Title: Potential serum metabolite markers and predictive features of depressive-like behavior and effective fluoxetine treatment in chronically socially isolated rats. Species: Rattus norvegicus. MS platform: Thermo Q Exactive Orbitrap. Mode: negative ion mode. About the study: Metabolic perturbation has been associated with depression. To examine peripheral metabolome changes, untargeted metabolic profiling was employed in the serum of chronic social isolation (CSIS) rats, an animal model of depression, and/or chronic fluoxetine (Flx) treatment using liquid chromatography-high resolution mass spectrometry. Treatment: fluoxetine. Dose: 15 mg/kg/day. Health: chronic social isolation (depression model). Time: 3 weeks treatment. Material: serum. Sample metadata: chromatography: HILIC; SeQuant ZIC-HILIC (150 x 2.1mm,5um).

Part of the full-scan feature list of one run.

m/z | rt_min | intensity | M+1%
77.0155 | 15.78 | 1.3e4 | -
580.7800 | 15.78 | 1.0e4 | -
160.8430 | 15.84 | 4.1e5 | 2
118.9054 | 15.84 | 2.0e5 | -
116.9085 | 15.84 | 1.9e5 | -
86.0002 | 15.84 | 1.6e5 | -
164.8370 | 15.84 | 1.2e5 | -
178.9212 | 15.84 | 9.2e4 | -
187.8617 | 15.84 | 8.3e4 | -
201.1252 | 15.84 | 6.2e4 | -
89.0342 | 15.84 | 6.0e4 | -
189.8589 | 15.84 | 4.9e4 | -
98.9567 | 15.84 | 4.3e4 | -
214.8976 | 15.84 | 4.0e4 | -
164.9484 | 15.84 | 3.1e4 | -
159.8797 | 15.84 | 3.0e4 | -
162.8950 | 15.84 | 3.0e4 | -
170.8341 | 15.84 | 2.6e4 | -
216.9099 | 15.84 | 2.1e4 | -
141.8691 | 15.84 | 1.9e4 | -
158.8477 | 15.84 | 1.8e4 | -
183.8490 | 15.84 | 1.6e4 | -
208.9742 | 15.84 | 1.5e4 | -
161.8767 | 15.84 | 1.4e4 | -
168.8373 | 15.84 | 1.3e4 | -
196.8855 | 15.84 | 1.2e4 | -
63.9925 | 15.84 | 1.2e4 | -
172.8311 | 15.84 | 1.0e4 | -
129.9375 | 15.84 | 9.8e3 | -
157.0879 | 15.84 | 9.2e3 | -
208.9351 | 15.84 | 9.0e3 | -
122.0342 | 15.84 | 8.8e3 | -
143.8662 | 15.84 | 7.9e3 | -
233.9302 | 15.84 | 7.1e3 | -
172.0988 | 15.84 | 6.7e3 | -
126.9372 | 15.89 | 4.1e5 | -
203.1044 | 15.89 | 8.5e4 | -
120.9025 | 15.89 | 5.7e4 | -
138.0320 | 15.89 | 2.5e4 | -
68.9957 | 15.89 | 1.1e4 | -
130.9588 | 15.89 | 8.3e3 | -
272.0891 | 15.89 | 7.3e3 | -
187.1208 | 15.94 | 4.7e5 | 7
101.0254 | 15.94 | 3.1e5 | -
274.1408 | 15.94 | 2.1e5 | 9
71.0139 | 15.94 | 1.2e5 | 3
240.9111 | 15.94 | 1.2e4 | -
334.8796 | 15.94 | 9.2e3 | -
75.0101 | 15.94 | 8.9e3 | -
178.9783 | 15.94 | 7.8e3 | -
319.2277 | 15.94 | 6.9e3 | -
210.0706 | 15.94 | 5.9e3 | -
236.1055 | 16.00 | 6.6e3 | -
290.0369 | 16.05 | 2.3e4 | -
135.0311 | 16.11 | 2.5e5 | -
136.0526 | 16.11 | 1.1e5 | -
89.0472 | 16.11 | 8.9e4 | -
89.0158 | 16.11 | 4.8e4 | -
178.0518 | 16.11 | 4.1e4 | -
274.0115 | 16.11 | 3.8e4 | -
154.0514 | 16.11 | 3.4e4 | -
222.0377 | 16.11 | 2.8e4 | -
154.0836 | 16.11 | 2.7e4 | -
89.0135 | 16.11 | 2.7e4 | -
317.9633 | 16.11 | 2.5e4 | -
409.0567 | 16.11 | 2.4e4 | -
408.1118 | 16.11 | 1.8e4 | -
175.0257 | 16.11 | 1.2e4 | -
176.0450 | 16.11 | 1.2e4 | -
165.0566 | 16.11 | 1.0e4 | -
103.0047 | 16.11 | 1.0e4 | -
140.0113 | 16.11 | 8.7e3 | -
162.0711 | 16.16 | 4.9e5 | -
331.1136 | 16.16 | 4.6e5 | 14
318.1428 | 16.16 | 4.6e5 | -
222.0500 | 16.16 | 4.1e5 | 8
75.0090 | 16.16 | 4.0e5 | -
147.0311 | 16.16 | 3.8e5 | 7
118.0816 | 16.16 | 2.4e5 | -
137.0368 | 16.16 | 2.4e5 | 11
162.0773 | 16.16 | 2.3e5 | -
217.0582 | 16.16 | 1.9e5 | 6
253.9871 | 16.16 | 1.8e5 | -
118.0425 | 16.16 | 1.7e5 | -
340.1247 | 16.16 | 1.7e5 | -
133.0155 | 16.16 | 1.3e5 | -
128.0366 | 16.16 | 1.2e5 | -
71.0139 | 16.16 | 1.2e5 | -
93.0466 | 16.16 | 1.1e5 | -
145.0516 | 16.16 | 8.6e4 | -
190.0396 | 16.16 | 7.3e4 | -
363.0509 | 16.16 | 6.8e4 | -
282.0053 | 16.16 | 6.1e4 | -
100.0576 | 16.16 | 5.8e4 | -
108.0579 | 16.16 | 5.6e4 | -
145.0637 | 16.16 | 5.4e4 | -
262.9980 | 16.16 | 4.5e4 | -
399.1006 | 16.16 | 4.5e4 | -
165.0787 | 16.16 | 4.2e4 | -
518.1204 | 16.16 | 4.2e4 | -
294.9899 | 16.16 | 4.2e4 | -
284.0024 | 16.16 | 4.1e4 | -
244.0938 | 16.16 | 3.8e4 | -
268.0548 | 16.16 | 3.7e4 | -
109.0420 | 16.16 | 3.7e4 | -
209.9977 | 16.16 | 3.5e4 | -
226.0696 | 16.16 | 3.5e4 | -
508.1649 | 16.16 | 3.3e4 | -
115.0049 | 16.16 | 2.6e4 | -
127.0533 | 16.16 | 2.5e4 | -
77.0156 | 16.16 | 1.9e4 | -
214.0183 | 16.16 | 1.7e4 | -
171.0671 | 16.16 | 1.6e4 | -
69.0094 | 16.16 | 1.4e4 | -
166.0447 | 16.16 | 1.4e4 | -
171.1035 | 16.16 | 1.3e4 | -
165.0203 | 16.16 | 1.1e4 | -
132.0760 | 16.16 | 1.0e4 | -
108.0468 | 16.16 | 9.0e3 | -
112.0054 | 16.16 | 8.8e3 | -
231.9319 | 16.22 | 1.4e5 | -
231.0611 | 16.22 | 7.3e4 | -
212.0214 | 16.22 | 4.2e4 | -
379.0503 | 16.22 | 3.4e4 | -
216.1357 | 16.22 | 2.4e4 | -
298.0132 | 16.22 | 1.5e4 | -
89.0395 | 16.22 | 1.4e4 | -
147.9417 | 16.22 | 1.1e4 | -
61.9882 | 16.27 | 4.4e5 | -
126.9372 | 16.27 | 4.3e5 | -
89.0225 | 16.27 | 3.2e5 | -
239.0401 | 16.27 | 1.0e5 | 8
248.0511 | 16.27 | 2.3e4 | -
243.9583 | 16.27 | 1.8e4 | -
275.0868 | 16.27 | 1.3e4 | -
232.9318 | 16.27 | 1.3e4 | -
287.1360 | 16.27 | 9.5e3 | -
146.9671 | 16.33 | 1.3e5 | -
132.8691 | 16.33 | 1.0e5 | -
266.0756 | 16.33 | 5.2e4 | -
174.0028 | 16.38 | 1.9e5 | -
155.8752 | 16.38 | 6.5e4 | -
101.0254 | 16.44 | 3.6e5 | -
201.0387 | 16.44 | 3.4e5 | 6
269.0877 | 16.44 | 1.0e5 | 14
89.0468 | 16.44 | 6.8e4 | -
285.1177 | 16.44 | 5.2e4 | -
138.0208 | 16.44 | 3.7e4 | -
138.0318 | 16.44 | 3.1e4 | -
127.0414 | 16.44 | 2.1e4 | -
180.0604 | 16.44 | 1.9e4 | -
166.0155 | 16.44 | 1.4e4 | -
136.0344 | 16.44 | 1.2e4 | -
121.0420 | 16.44 | 1.1e4 | -
233.1549 | 16.44 | 1.0e4 | -
123.0628 | 16.44 | 8.9e3 | -
521.3272 | 16.49 | 4.3e5 | -
263.1359 | 16.49 | 3.3e5 | -
129.0570 | 16.49 | 3.0e5 | -
319.0345 | 16.49 | 2.0e5 | -
182.1100 | 16.49 | 1.9e5 | -
369.1978 | 16.49 | 1.7e5 | -
132.0807 | 16.49 | 1.7e5 | -
273.0290 | 16.49 | 1.3e5 | -
437.2479 | 16.49 | 1.3e5 | -
229.1184 | 16.49 | 1.1e5 | -
209.0814 | 16.49 | 1.1e5 | -
114.0573 | 16.49 | 1.0e5 | -
182.1159 | 16.49 | 8.1e4 | -
447.1408 | 16.49 | 5.9e4 | -
165.0898 | 16.49 | 5.6e4 | -
251.1001 | 16.49 | 5.2e4 | -
72.9932 | 16.49 | 4.4e4 | -
144.0677 | 16.49 | 4.0e4 | -
129.0206 | 16.49 | 3.9e4 | -
383.1924 | 16.49 | 3.8e4 | -
584.3236 | 16.49 | 3.4e4 | -
236.1001 | 16.49 | 3.0e4 | -
137.0912 | 16.49 | 2.5e4 | -
287.0846 | 16.49 | 2.3e4 | -
80.9752 | 16.49 | 2.2e4 | -
148.0449 | 16.49 | 2.0e4 | -
127.9405 | 16.49 | 1.6e4 | -
192.9333 | 16.49 | 1.5e4 | -
68.0142 | 16.49 | 1.3e4 | -
75.0089 | 16.54 | 4.4e5 | -
71.0139 | 16.54 | 1.1e5 | -
173.0952 | 16.54 | 1.0e5 | -
173.0469 | 16.54 | 3.1e4 | -
309.0791 | 16.54 | 2.3e4 | -
211.0784 | 16.54 | 2.1e4 | -
257.0658 | 16.54 | 1.9e4 | -
145.0881 | 16.54 | 1.6e4 | -
185.1190 | 16.54 | 1.6e4 | -
160.0413 | 16.54 | 1.2e4 | -
112.0417 | 16.54 | 1.2e4 | -
127.0044 | 16.54 | 1.1e4 | -
580.7801 | 16.54 | 8.6e3 | -
202.1203 | 16.60 | 2.7e5 | -
117.0571 | 16.60 | 1.3e5 | -
